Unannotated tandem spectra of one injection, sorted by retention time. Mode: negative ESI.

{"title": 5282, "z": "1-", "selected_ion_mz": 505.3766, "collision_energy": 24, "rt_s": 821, "MZ": [59.0125, 459.3287, 92.0750, 445.3587, 446.3568, 460.3330, 246.2829], "RelativeIntensity": [100, 10, 10, 6, 5, 5, 3]}

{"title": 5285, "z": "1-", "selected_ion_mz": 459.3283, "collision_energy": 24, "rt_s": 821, "MZ": [459.3279, 51.0375, 201.0472, 207.0461, 92.0739, 111.0856, 77.9710], "RelativeIntensity": [100, 6, 5, 5, 5, 5, 4]}

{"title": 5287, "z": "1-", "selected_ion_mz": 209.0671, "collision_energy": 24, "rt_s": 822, "MZ": [209.0673, 76.9688, 164.8946, 191.0563, 119.9614, 146.8466, 134.1226, 86.0240], "RelativeIntensity": [100, 28, 21, 20, 18, 13, 12, 10]}

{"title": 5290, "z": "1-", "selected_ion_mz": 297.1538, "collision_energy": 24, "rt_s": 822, "MZ": [297.1537, 92.0747], "RelativeIntensity": [100, 6]}

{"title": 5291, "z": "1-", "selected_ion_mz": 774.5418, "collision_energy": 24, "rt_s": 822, "MZ": [327.2339, 281.2495, 283.2437, 464.3159, 253.2174, 715.5696, 329.2505, 328.2382, 714.5476, 774.5444, 446.3064, 282.2527, 140.0109, 284.2480, 465.3173, 229.1970, 301.2187, 59.0124, 450.3009, 700.5311, 267.2335, 255.2332, 196.0383, 168.0425, 701.5489, 330.2540, 254.2223, 279.2340], "RelativeIntensity": [100, 81, 46, 33, 28, 22, 21, 20, 17, 15, 13, 12, 8, 8, 8, 7, 7, 7, 6, 6, 5, 5, 5, 4, 4, 4, 4, 4]}

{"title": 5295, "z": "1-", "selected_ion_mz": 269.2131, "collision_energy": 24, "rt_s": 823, "MZ": [269.2133, 59.0125, 92.0756, 267.2342, 209.0669, 72.9679, 86.8649], "RelativeIntensity": [100, 97, 33, 19, 14, 9, 9]}

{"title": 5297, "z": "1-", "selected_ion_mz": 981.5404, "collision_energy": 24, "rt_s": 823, "MZ": [174.9545, 177.9680, 221.9582, 127.0004, 112.9846, 92.0720, 92.0780, 220.9598, 176.9704, 176.9494, 284.2634, 394.2460, 448.7110, 497.5827, 146.0451, 355.0686, 84.0212], "RelativeIntensity": [100, 96, 34, 32, 31, 26, 26, 23, 20, 17, 15, 14, 14, 13, 13, 12, 11]}

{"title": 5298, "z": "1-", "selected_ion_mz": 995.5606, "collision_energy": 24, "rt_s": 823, "MZ": [234.9763, 235.9742, 127.0002, 236.9715, 321.9170, 877.3362, 227.9852, 503.7569, 104.9545, 87.9014], "RelativeIntensity": [100, 68, 51, 43, 25, 22, 21, 21, 18, 18]}

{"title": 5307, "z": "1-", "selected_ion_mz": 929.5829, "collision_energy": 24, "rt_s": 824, "MZ": [92.0739, 281.2496, 142.9745, 143.9908, 141.0163, 282.2521, 770.5662, 554.8326, 911.8469, 855.3981], "RelativeIntensity": [100, 89, 72, 66, 55, 35, 35, 31, 31, 27]}

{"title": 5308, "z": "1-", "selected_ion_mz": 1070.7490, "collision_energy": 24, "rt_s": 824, "MZ": [311.1696, 312.1730, 92.0742, 755.7488, 544.6700, 281.2491, 432.1059, 252.0757, 85.0077], "RelativeIntensity": [100, 18, 11, 7, 7, 7, 7, 6, 5]}

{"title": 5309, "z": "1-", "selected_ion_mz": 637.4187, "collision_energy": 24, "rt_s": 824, "MZ": [505.3201, 506.3277, 507.4387, 480.0475, 615.1315, 260.2603, 54.9238], "RelativeIntensity": [100, 42, 38, 34, 34, 32, 23]}

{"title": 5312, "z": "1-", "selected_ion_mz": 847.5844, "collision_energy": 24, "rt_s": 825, "MZ": [61.9870, 281.2494, 282.2527, 283.2560, 771.5753, 772.5775, 59.0126, 303.2343, 112.9847, 89.0231, 507.3298, 506.3262, 279.2337, 773.5790, 168.0425, 127.0001], "RelativeIntensity": [100, 76, 57, 13, 13, 10, 8, 7, 4, 4, 3, 2, 2, 2, 2, 2]}

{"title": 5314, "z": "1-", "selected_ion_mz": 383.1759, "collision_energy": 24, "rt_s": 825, "MZ": [59.0126, 323.1555, 92.0757, 324.1552, 92.0705, 370.1042, 197.9680, 313.6765], "RelativeIntensity": [100, 41, 19, 17, 11, 10, 10, 9]}

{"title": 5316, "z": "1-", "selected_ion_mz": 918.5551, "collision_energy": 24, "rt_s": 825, "MZ": [158.9753, 115.9195, 741.6071, 92.0757, 281.2503, 129.9743, 458.5224, 399.1771, 316.6806, 131.8822, 63.9561, 388.9268, 115.9281], "RelativeIntensity": [100, 75, 63, 36, 29, 25, 22, 20, 20, 19, 19, 18, 17]}

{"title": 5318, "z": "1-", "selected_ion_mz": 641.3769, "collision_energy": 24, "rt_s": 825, "MZ": [92.0728, 463.2744, 505.3206, 531.5264, 240.0207, 220.1351, 104.9759, 155.8060], "RelativeIntensity": [100, 67, 47, 39, 32, 29, 27, 26]}

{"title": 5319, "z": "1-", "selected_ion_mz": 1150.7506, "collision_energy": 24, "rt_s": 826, "MZ": [92.0751, 1104.7344, 1044.5090, 179.0554, 656.4352, 698.4556, 90.0630, 761.2637], "RelativeIntensity": [100, 37, 35, 29, 29, 28, 26, 24]}

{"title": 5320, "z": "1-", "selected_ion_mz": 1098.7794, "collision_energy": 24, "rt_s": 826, "MZ": [339.2008, 311.1696, 312.1729, 965.9756, 416.8545], "RelativeIntensity": [100, 42, 16, 9, 8]}

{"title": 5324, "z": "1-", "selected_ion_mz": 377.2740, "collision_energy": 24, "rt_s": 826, "MZ": [92.0762, 92.0713, 110.6093, 149.2946, 175.6647, 263.6462, 63.9947, 51.6036, 58.5084, 59.2056], "RelativeIntensity": [100, 50, 50, 47, 47, 43, 36, 34, 32, 32]}

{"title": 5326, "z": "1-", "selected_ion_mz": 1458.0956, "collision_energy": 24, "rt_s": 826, "MZ": [279.2338, 698.5140, 699.5235, 305.2495, 280.2371, 436.2848, 253.2173, 724.5287, 281.2501, 418.2723], "RelativeIntensity": [100, 47, 13, 11, 11, 9, 8, 6, 4, 3]}

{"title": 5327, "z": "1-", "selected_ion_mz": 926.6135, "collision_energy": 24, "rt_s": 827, "MZ": [141.0160, 92.0727, 456.4305, 92.0778, 323.8130, 112.9844, 113.0027, 239.2796, 69.9143], "RelativeIntensity": [100, 12, 8, 7, 6, 6, 6, 6, 5]}

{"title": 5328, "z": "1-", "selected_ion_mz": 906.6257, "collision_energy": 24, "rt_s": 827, "MZ": [121.0285, 281.2496, 146.9650, 112.9841, 143.9915, 472.1913, 527.5817, 477.8037, 158.1903, 393.3128, 389.2599, 91.9655, 139.8673], "RelativeIntensity": [100, 53, 40, 24, 23, 23, 22, 21, 21, 20, 20, 17, 16]}

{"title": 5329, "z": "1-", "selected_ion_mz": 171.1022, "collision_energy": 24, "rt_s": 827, "MZ": [171.1021, 59.0124, 168.9883, 127.1119, 92.0760], "RelativeIntensity": [100, 43, 35, 34, 17]}

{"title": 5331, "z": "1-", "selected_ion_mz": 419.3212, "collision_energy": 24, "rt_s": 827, "MZ": [59.0126, 376.4021, 74.9612, 61.9870, 399.7834, 249.1406], "RelativeIntensity": [100, 78, 74, 72, 64, 63]}

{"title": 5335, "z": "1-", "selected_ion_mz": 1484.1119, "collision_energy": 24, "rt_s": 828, "MZ": [305.2495, 724.5313, 279.2336, 698.5160, 303.2346, 436.2855, 725.5338, 306.2536, 277.2182, 280.2373, 699.5157, 281.2494, 418.2740, 255.2330, 766.5343, 140.0118, 253.2182, 722.5123, 283.2653, 1236.6289, 462.3018, 726.4071, 353.2551, 251.8665, 938.7668], "RelativeIntensity": [100, 69, 68, 29, 16, 15, 14, 12, 10, 8, 8, 6, 4, 4, 4, 4, 4, 3, 3, 3, 3, 3, 3, 3, 3]}

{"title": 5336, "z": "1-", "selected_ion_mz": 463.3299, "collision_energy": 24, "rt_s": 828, "MZ": [59.0125, 61.9870, 103.2216, 104.0261, 137.4872, 75.1776, 50.3036, 51.2742, 62.7494, 67.1454], "RelativeIntensity": [100, 13, 8, 7, 6, 6, 6, 6, 6, 5]}

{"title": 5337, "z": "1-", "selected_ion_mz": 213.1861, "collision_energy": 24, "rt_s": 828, "MZ": [213.1857, 92.0767, 197.9919, 180.0331, 168.9889, 59.0124, 132.0482, 180.8578, 211.1700, 61.9870, 124.9567], "RelativeIntensity": [100, 26, 20, 20, 12, 9, 8, 8, 7, 7, 7]}

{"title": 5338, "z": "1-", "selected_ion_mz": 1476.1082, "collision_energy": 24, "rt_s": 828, "MZ": [281.2496, 716.5245, 255.2343, 717.5256, 282.2537, 279.2341, 305.2504, 742.5397, 452.2789, 743.5427, 1301.4066, 253.2173], "RelativeIntensity": [100, 45, 28, 16, 10, 10, 10, 8, 7, 6, 5, 5]}

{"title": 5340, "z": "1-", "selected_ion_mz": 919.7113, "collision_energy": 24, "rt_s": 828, "MZ": [158.9752, 741.6096, 115.9196, 742.6099, 92.0745, 873.7162, 159.9751, 813.1704, 127.0002, 472.4592, 162.0863, 504.3349], "RelativeIntensity": [100, 95, 75, 55, 46, 36, 33, 32, 31, 27, 26, 25]}

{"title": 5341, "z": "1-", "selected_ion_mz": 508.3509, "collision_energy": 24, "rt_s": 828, "MZ": [59.0125, 61.9871, 92.0766, 92.0718, 218.1788, 100.0566], "RelativeIntensity": [100, 63, 20, 13, 12, 11]}

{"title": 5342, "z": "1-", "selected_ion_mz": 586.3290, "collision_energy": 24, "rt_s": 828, "MZ": [61.9869, 255.2339, 562.6869, 430.0912, 165.8513, 63.9049], "RelativeIntensity": [100, 30, 25, 24, 20, 19]}

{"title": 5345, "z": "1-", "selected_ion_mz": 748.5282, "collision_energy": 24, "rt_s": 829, "MZ": [301.2180, 255.2334, 329.2493, 257.2279, 302.2216, 464.3155, 688.5355, 748.5311, 256.2370, 303.2333, 241.2181, 687.5494, 689.5369, 446.3057, 330.2542, 140.0110, 203.1802, 465.3197, 450.3002, 227.2020, 436.2860, 168.0424, 196.0379, 78.9576, 285.2615, 255.2064, 258.2323], "RelativeIntensity": [100, 51, 23, 18, 17, 17, 15, 12, 9, 8, 7, 7, 7, 6, 4, 4, 4, 4, 3, 3, 2, 2, 2, 2, 2, 2, 2]}

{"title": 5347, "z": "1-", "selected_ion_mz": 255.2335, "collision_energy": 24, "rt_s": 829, "MZ": [255.2335, 253.2176], "RelativeIntensity": [100, 2]}

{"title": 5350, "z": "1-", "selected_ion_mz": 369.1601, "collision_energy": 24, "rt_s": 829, "MZ": [92.0769, 92.0709, 367.3603, 82.1063, 61.9870, 118.8592], "RelativeIntensity": [100, 97, 84, 45, 42, 40]}

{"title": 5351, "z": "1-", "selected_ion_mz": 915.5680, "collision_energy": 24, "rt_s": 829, "MZ": [127.0003, 129.9745, 281.2486, 92.0720, 92.0778, 128.9586, 128.0035, 203.9770, 779.8233, 106.0401, 274.9333, 266.3205], "RelativeIntensity": [100, 39, 24, 17, 16, 15, 10, 10, 9, 8, 8, 8]}

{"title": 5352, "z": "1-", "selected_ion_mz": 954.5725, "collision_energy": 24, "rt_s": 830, "MZ": [112.9845, 127.0003, 336.7363, 322.7750, 535.9206, 92.0765, 256.8999, 102.1235, 144.9274], "RelativeIntensity": [100, 85, 27, 23, 21, 20, 19, 19, 18]}

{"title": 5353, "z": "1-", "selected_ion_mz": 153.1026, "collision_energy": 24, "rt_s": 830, "MZ": [81.0443, 83.0489, 120.8959, 136.0358, 153.1030], "RelativeIntensity": [100, 69, 53, 47, 41]}

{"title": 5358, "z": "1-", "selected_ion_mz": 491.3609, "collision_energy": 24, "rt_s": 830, "MZ": [92.0767, 142.0141, 92.0720, 232.2730, 150.9097, 347.7654, 79.9856, 50.0399], "RelativeIntensity": [100, 70, 66, 60, 57, 56, 49, 46]}

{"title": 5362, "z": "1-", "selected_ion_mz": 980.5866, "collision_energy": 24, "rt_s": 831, "MZ": [174.9542, 177.9680, 112.9845, 127.0001, 176.9697, 220.9613, 831.0602, 291.2067, 559.6431, 180.9053], "RelativeIntensity": [100, 97, 56, 51, 38, 35, 27, 26, 23, 20]}

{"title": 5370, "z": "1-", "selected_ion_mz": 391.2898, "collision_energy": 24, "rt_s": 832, "MZ": [59.0125, 92.0747, 331.2698], "RelativeIntensity": [100, 5, 2]}

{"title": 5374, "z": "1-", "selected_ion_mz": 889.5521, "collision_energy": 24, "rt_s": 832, "MZ": [127.0004, 61.9871, 129.9746, 128.9588, 281.2488, 102.9557, 128.0040, 92.0750, 752.5117, 213.2065, 175.8936, 225.7585], "RelativeIntensity": [100, 54, 48, 28, 17, 17, 13, 10, 9, 6, 6, 5]}

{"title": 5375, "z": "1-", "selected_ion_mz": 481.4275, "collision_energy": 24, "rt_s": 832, "MZ": [83.0489, 481.4272, 352.0042, 132.1587, 57.9760], "RelativeIntensity": [100, 18, 10, 9, 8]}

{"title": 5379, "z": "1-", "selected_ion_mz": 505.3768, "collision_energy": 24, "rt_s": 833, "MZ": [59.0125, 445.3559, 459.3281, 92.0726, 446.3559, 306.1581, 343.3172, 313.7552, 319.9172, 171.0726, 397.4588], "RelativeIntensity": [100, 10, 9, 6, 4, 3, 3, 3, 3, 2, 2]}

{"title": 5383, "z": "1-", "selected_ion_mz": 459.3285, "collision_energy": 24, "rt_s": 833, "MZ": [459.3286, 92.0738, 433.7953, 178.8169, 77.0871, 257.2976, 63.0324], "RelativeIntensity": [100, 10, 4, 4, 4, 4, 4]}

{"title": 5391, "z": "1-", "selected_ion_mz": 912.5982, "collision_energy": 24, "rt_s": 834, "MZ": [127.0004, 92.0725, 281.2503, 776.8646], "RelativeIntensity": [100, 4, 3, 2]}

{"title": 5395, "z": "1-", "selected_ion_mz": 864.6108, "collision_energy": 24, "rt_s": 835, "MZ": [281.2494, 327.2339, 804.5936, 329.2494, 102.9557, 283.2427, 805.6050, 61.9870, 104.9531, 129.9748, 819.5815, 345.3663, 655.3154, 196.1328, 209.2509, 82.0182], "RelativeIntensity": [100, 68, 51, 36, 34, 27, 27, 24, 23, 22, 21, 18, 18, 14, 14, 13]}

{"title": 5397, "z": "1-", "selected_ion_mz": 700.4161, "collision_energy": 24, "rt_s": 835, "MZ": [279.2336, 280.2370, 61.9870, 436.2843, 281.2418, 698.5169, 253.2176, 437.2857, 438.2946], "RelativeIntensity": [100, 37, 15, 6, 6, 6, 4, 3, 2]}

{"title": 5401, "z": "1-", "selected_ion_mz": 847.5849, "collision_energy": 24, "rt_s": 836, "MZ": [61.9871, 281.2494, 282.2528, 771.5754, 279.2340, 280.2371, 283.2568, 772.5765, 59.0125, 112.9850, 284.2678, 92.0758, 303.2342, 773.5841, 127.0003, 89.0232], "RelativeIntensity": [100, 50, 35, 12, 11, 10, 9, 9, 6, 4, 4, 3, 2, 2, 2, 2]}

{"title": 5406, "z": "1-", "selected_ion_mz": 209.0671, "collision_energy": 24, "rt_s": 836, "MZ": [209.0670, 76.9686, 191.0565, 207.0119, 119.9619, 164.8943, 56.0051], "RelativeIntensity": [100, 39, 39, 32, 20, 19, 8]}

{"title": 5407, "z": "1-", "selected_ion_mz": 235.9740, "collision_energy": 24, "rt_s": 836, "MZ": [59.0125, 204.9407, 92.0735, 191.9841, 202.9401, 162.8928, 203.9427, 234.0793, 160.9236], "RelativeIntensity": [100, 7, 7, 5, 5, 5, 5, 3, 3]}

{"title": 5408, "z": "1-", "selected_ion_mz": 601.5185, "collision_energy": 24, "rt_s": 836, "MZ": [61.9870, 415.6797, 492.2711, 52.9321], "RelativeIntensity": [100, 9, 9, 6]}

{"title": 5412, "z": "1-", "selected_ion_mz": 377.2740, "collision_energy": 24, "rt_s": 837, "MZ": [92.0759, 67.1625, 219.3009, 155.2593, 87.2597, 109.1754, 60.7793, 95.9875], "RelativeIntensity": [100, 35, 33, 33, 29, 29, 28, 27]}

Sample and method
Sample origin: Homo sapiens
Instrument: Thermo Q Exactive Orbitrap
Study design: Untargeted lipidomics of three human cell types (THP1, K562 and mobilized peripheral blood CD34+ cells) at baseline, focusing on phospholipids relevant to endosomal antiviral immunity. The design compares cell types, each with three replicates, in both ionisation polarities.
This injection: strain: THP1; genotype: IFITM3 overexpression; material: cultured cells; group: THP1 Oe-IFITM3; chromatography: Reversed phase; ACQUITY UPLC HSS T3 (150 x 2.1mm,1.8um)
Title: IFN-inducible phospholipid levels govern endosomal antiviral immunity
